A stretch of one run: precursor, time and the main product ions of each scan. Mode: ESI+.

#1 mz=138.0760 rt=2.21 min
55.931 43
56.050 29
69.045 196
82.055 28
83.061 293
86.006 89
96.960 30
97.040 77
98.962 314
98.986 130
100.957 40
109.041 131
110.072 999
111.056 83
111.075 67
116.007 40
122.035 26
123.042 247

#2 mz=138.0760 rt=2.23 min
69.045 75
76.998 101
79.022 108
83.060 336
86.008 138
94.031 58
96.043 80
96.963 100
98.961 999
98.984 377
100.957 309
109.038 137
110.073 682
111.046 167
111.076 66
120.047 72
122.060 84
123.045 202

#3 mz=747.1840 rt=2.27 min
123.044 348
127.039 441
139.039 251
151.040 187
179.036 280
263.055 229
273.074 181
275.055 421
287.055 999
299.055 186
305.065 705
317.067 457
409.093 224
425.086 679
426.089 190
443.097 644
444.102 174
579.116 175

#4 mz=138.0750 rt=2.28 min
58.986 73
78.948 86
79.024 125
80.947 83
83.059 152
86.006 147
94.041 104
95.050 74
96.960 155
98.962 999
98.985 390
100.956 370
107.002 75
110.071 397
111.045 182
120.042 76
121.028 146
122.036 138

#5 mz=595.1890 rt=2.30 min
355.081 138
379.082 217
409.092 258
421.091 150
427.101 298
439.103 292
457.113 999
458.117 237
475.124 277
481.113 216
499.123 240
511.122 240
523.123 240
529.134 160
541.133 273
559.145 371
577.156 287
578.157 118

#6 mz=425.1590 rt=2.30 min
105.078 332
139.039 999
161.058 519
163.039 743
178.063 299
178.075 397
181.049 344
259.033 474
259.056 629
275.050 302
287.052 434
325.050 517
343.003 279
343.999 515
347.949 368
367.106 671
367.983 294
409.091 446

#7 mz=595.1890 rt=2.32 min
285.038 574
303.050 390
342.988 187
379.079 226
385.973 197
409.093 349
427.101 333
433.110 350
439.106 335
457.111 999
458.119 375
481.115 347
511.118 239
523.118 319
541.133 338
559.143 339
560.139 221
577.158 380

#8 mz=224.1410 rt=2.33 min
60.081 45
79.054 92
93.069 304
97.969 126
101.949 93
119.049 65
121.022 36
121.066 379
122.068 44
137.964 39
138.972 49
141.957 61
149.094 56
165.055 999
165.087 42
166.060 60
175.037 39
209.116 46

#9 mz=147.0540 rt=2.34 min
91.054 430
92.056 36
105.954 28
112.953 27
119.050 999
120.053 83
123.045 44
134.921 23

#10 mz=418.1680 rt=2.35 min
139.041 28
177.049 22
205.050 155
206.054 29
250.108 999
251.110 147
252.112 24
262.107 126
274.108 51
327.087 74
355.082 68
400.140 161
401.143 37

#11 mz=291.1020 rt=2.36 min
123.045 440
124.048 36
139.040 999
139.074 46
140.043 79
147.045 159
151.039 31
161.060 23
163.040 25
165.055 212
166.059 21
169.050 29
179.071 23
207.066 150
249.076 29
273.077 25

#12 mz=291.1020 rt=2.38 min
123.045 443
124.048 35
139.040 999
139.074 37
140.043 89
147.045 180
151.040 31
161.060 28
163.040 25
165.055 217
166.058 21
169.050 28
179.071 24
207.066 152
249.076 31
273.076 28

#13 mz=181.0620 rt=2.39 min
56.942 37
97.969 999
98.963 127
98.973 58
100.932 58
100.960 56
113.963 77
120.991 50
135.047 55
138.999 58
139.039 101
139.964 40
141.960 443
153.050 41
155.046 38
163.041 391
164.042 44
181.064 42

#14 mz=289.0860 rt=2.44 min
111.009 26
123.044 169
139.040 999
140.044 87
147.044 77
151.039 80
161.061 20
163.040 155
165.055 87
179.032 22
179.070 28
205.050 119
207.064 69
208.974 45
271.059 28

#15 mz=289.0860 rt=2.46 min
111.008 29
123.046 252
139.040 999
140.043 90
147.044 72
151.041 64
163.040 101
164.041 21
165.054 117
179.031 21
179.072 57
205.050 120
206.975 30
207.064 75
208.976 41

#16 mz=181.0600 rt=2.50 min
56.941 41
84.959 42
95.974 60
97.969 999
97.990 23
98.936 31
98.964 254
99.967 36
100.932 57
100.957 60
113.964 106
139.002 102
139.963 27
139.987 25
141.959 434
151.070 26
163.033 43
163.077 31

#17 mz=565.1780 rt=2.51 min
379.082 366
397.092 362
409.092 764
427.103 999
428.106 258
445.112 375
451.103 223
457.113 391
469.114 451
475.111 211
481.113 493
493.113 358
499.125 494
511.124 872
512.127 281
529.134 867
530.139 242
547.146 663

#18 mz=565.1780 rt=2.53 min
379.082 234
391.081 175
409.092 760
410.096 164
427.103 999
428.106 264
445.110 163
457.109 141
475.117 140
481.114 333
493.114 155
499.124 344
511.124 740
512.128 221
529.135 520
530.139 171
547.145 360
548.149 113

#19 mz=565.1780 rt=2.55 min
379.081 250
391.083 175
409.091 645
410.095 175
427.102 999
428.105 195
445.112 150
451.101 118
457.112 184
475.115 151
481.115 281
493.113 163
499.121 346
511.124 726
512.129 244
529.135 559
530.139 168
547.145 325

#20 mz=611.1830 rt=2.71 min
85.029 109
139.037 143
145.050 74
153.025 82
175.109 159
245.046 48
303.049 999
304.055 165
313.068 61
319.042 127
403.489 47
413.093 56
414.163 67
481.095 95
532.010 53
570.019 55
571.058 48
593.129 50

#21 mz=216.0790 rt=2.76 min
128.014 136
129.067 54
131.085 100
134.956 544
136.932 339
139.001 65
141.070 160
157.065 156
159.081 191
169.064 95
174.069 417
175.076 119
178.945 128
189.092 999
190.100 85
191.108 77
201.092 378
202.091 55

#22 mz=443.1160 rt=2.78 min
85.031 148
123.043 349
125.023 157
139.039 999
151.039 164
153.022 181
279.184 153
339.061 168
342.989 186
355.078 229
358.975 185
360.996 751
361.014 288
362.008 186
379.070 193
405.077 286
409.094 289
427.109 424

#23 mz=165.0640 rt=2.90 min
79.056 64
83.932 78
84.939 63
84.960 280
85.943 71
94.966 132
108.962 90
113.965 77
119.051 245
123.043 143
124.957 999
125.028 112
125.957 78
126.955 104
127.052 74
141.072 86
142.970 92
147.045 165

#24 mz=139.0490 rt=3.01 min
60.987 61
76.998 92
80.974 166
86.004 130
93.035 172
95.051 76
97.970 55
98.962 999
98.984 451
100.958 304
102.013 796
102.024 116
111.044 186
111.076 54
112.058 54
121.031 151
121.970 53
122.112 54

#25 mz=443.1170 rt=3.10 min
123.044 999
124.046 287
139.041 951
140.863 92
151.039 102
153.019 477
186.151 194
213.049 105
273.078 197
275.132 94
291.086 92
324.742 143
339.957 103
360.953 119
402.977 99
426.304 81
432.747 98
443.114 86

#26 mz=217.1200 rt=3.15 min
83.050 90
85.065 25
89.024 29
89.060 48
101.060 94
111.045 542
112.048 36
127.076 50
129.055 36
155.071 999
156.074 108
173.081 684
174.085 65
199.097 64

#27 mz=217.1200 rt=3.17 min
55.053 22
83.049 90
85.065 21
89.060 52
101.061 87
111.045 512
112.048 32
127.076 39
129.055 33
134.957 21
136.932 26
155.071 999
156.074 87
173.082 644
174.084 61
177.091 27
189.091 22
199.097 57

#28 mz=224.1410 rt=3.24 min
79.055 89
91.057 26
93.071 259
94.074 24
97.970 215
101.950 76
109.028 21
119.049 30
121.065 326
123.074 23
137.969 27
141.960 70
163.073 91
165.055 999
166.057 70
167.032 29
167.066 25
182.962 37

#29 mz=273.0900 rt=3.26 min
111.008 141
123.044 999
139.040 474
147.044 670
149.941 174
150.952 511
153.019 703
154.023 163
163.043 134
165.934 205
165.942 384
175.920 292
179.939 292
189.058 140
193.906 155
193.929 706
195.937 697
215.093 194

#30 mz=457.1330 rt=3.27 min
123.045 999
124.047 36
139.040 807
140.044 99
147.046 31
151.040 154
153.020 93
163.040 20
163.076 31
165.054 30
167.033 436
168.038 23
231.063 22
273.076 89
289.068 43
291.088 40
417.093 26

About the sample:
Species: Camellia sinensis
Study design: Interlaboratory comparison of untargeted mass spectrometry data on green tea samples. Tea samples were each analysed in triplicate to assess sources of variability between labs and instruments.
Run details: material: green tea
Project: Interlaboratory Comparison of Untargeted Mass Spectrometry Data Uncovers Underlying Causes for Variability
MassIVE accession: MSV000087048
